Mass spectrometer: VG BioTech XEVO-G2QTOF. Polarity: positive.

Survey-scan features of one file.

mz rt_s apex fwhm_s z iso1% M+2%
139.915 761 4.9e2 4 - - -
289.142 761 5.2e2 2 - - -
234.020 761 3.0e2 1 - - -
171.149 762 3.3e2 1 - - -
102.127 762 3.2e2 1 - - -
249.204 762 3.0e2 1 - - -
251.186 762 2.8e2 2 - - -
289.138 762 4.2e2 1 - - -
233.080 763 4.2e2 4 - - -
215.124 763 3.9e2 2 - - -
215.129 763 3.9e2 2 - - -
170.097 763 3.7e2 2 - - -
290.848 763 5.9e2 2 - - -
258.898 763 3.2e2 2 - - -
409.273 763 2.8e2 1 - - -
249.209 763 4.5e2 2 - - -
190.913 763 5.0e2 5 - - -
371.253 763 3.1e2 1 - - -
368.299 763 6.0e2 2 - - -
289.145 763 4.8e2 2 - - -
289.140 764 3.3e2 1 - - -
112.089 764 4.1e2 1 - - -
238.200 764 2.9e2 2 - - -
290.854 764 5.8e2 1 1 18 -
233.077 764 3.1e2 1 - - -
287.168 764 6.2e2 1 - - -
171.150 765 3.3e2 2 - - -
422.304 765 4.9e2 0 - - -
391.284 765 2.8e2 1 - - -
229.146 765 3.2e2 1 - - -
112.085 765 3.1e2 1 - - -
215.128 765 3.0e2 1 - - -
190.909 765 2.8e2 1 - - -
280.249 765 4.5e2 2 - - -
258.903 765 3.7e2 1 - - -
124.921 765 3.1e2 1 - - -
290.850 765 5.6e2 1 - - -
750.532 765 2.8e2 1 - - -
171.147 765 4.6e2 0 - - -
375.216 765 4.5e2 2 - - -
174.130 765 3.2e2 2 - - -
170.097 765 3.1e2 1 - - -
251.185 766 2.7e2 2 - - -
233.080 766 4.0e2 1 - - -
245.114 766 5.2e2 2 - - -
338.348 766 2.9e2 1 - - -
422.303 766 2.8e2 1 - - -
429.238 766 4.2e2 1 - - -
249.210 766 4.1e2 1 - - -
238.199 766 2.7e2 1 - - -
251.188 766 2.7e2 1 - - -
201.974 766 5.5e2 1 - - -
447.822 766 3.0e2 0 - - -
125.973 767 6.3e2 0 - - -
147.954 767 5.2e2 1 - - -
186.019 767 4.1e2 2 - - -
101.964 767 4.0e2 1 - - -
151.036 767 4.0e2 1 - - -
200.031 767 2.9e2 1 - - -
103.956 767 5.7e2 1 - - -
182.024 767 3.9e2 1 - - -
101.073 767 2.9e2 1 - - -
178.994 767 4.7e2 0 - - -
113.518 767 4.2e2 2 - - -
233.081 767 3.3e2 0 - - -
381.078 767 2.8e2 0 - - -
354.937 767 4.8e2 1 - - -
295.881 767 4.0e2 1 - - -
158.096 767 3.9e2 2 - - -
453.780 767 2.9e2 0 - - -
172.985 767 4.4e2 3 - - -
354.929 767 4.3e2 2 - - -
263.893 767 5.4e2 1 - - -
313.906 767 4.9e2 1 - - -
151.034 767 4.9e2 1 - - -
144.958 767 4.3e2 0 - - -
301.905 767 4.3e2 1 - - -
274.899 767 3.3e2 2 - - -
288.947 767 3.2e2 2 - - -
288.894 767 3.0e2 1 - - -
115.964 767 6.4e2 1 - - -
147.076 767 5.8e2 1 - - -
334.911 767 4.4e2 1 - - -
159.007 767 3.7e2 1 - - -
341.903 767 3.4e2 2 - - -
345.920 767 3.3e2 1 - - -
330.896 767 3.3e2 1 - - -
100.014 767 3.2e2 1 - - -
408.814 767 3.2e2 1 - - -
308.891 767 2.8e2 1 - - -
202.997 768 6.1e2 1 - - -
332.914 768 4.8e2 1 - - -
125.985 768 4.3e2 1 - - -
280.896 768 4.2e2 1 - - -
315.928 768 2.7e2 1 - - -
167.014 768 4.5e2 1 - - -
273.898 768 4.2e2 2 - - -
275.894 768 3.8e2 1 - - -
116.071 768 3.6e2 2 - - -
102.033 768 3.4e2 1 - - -
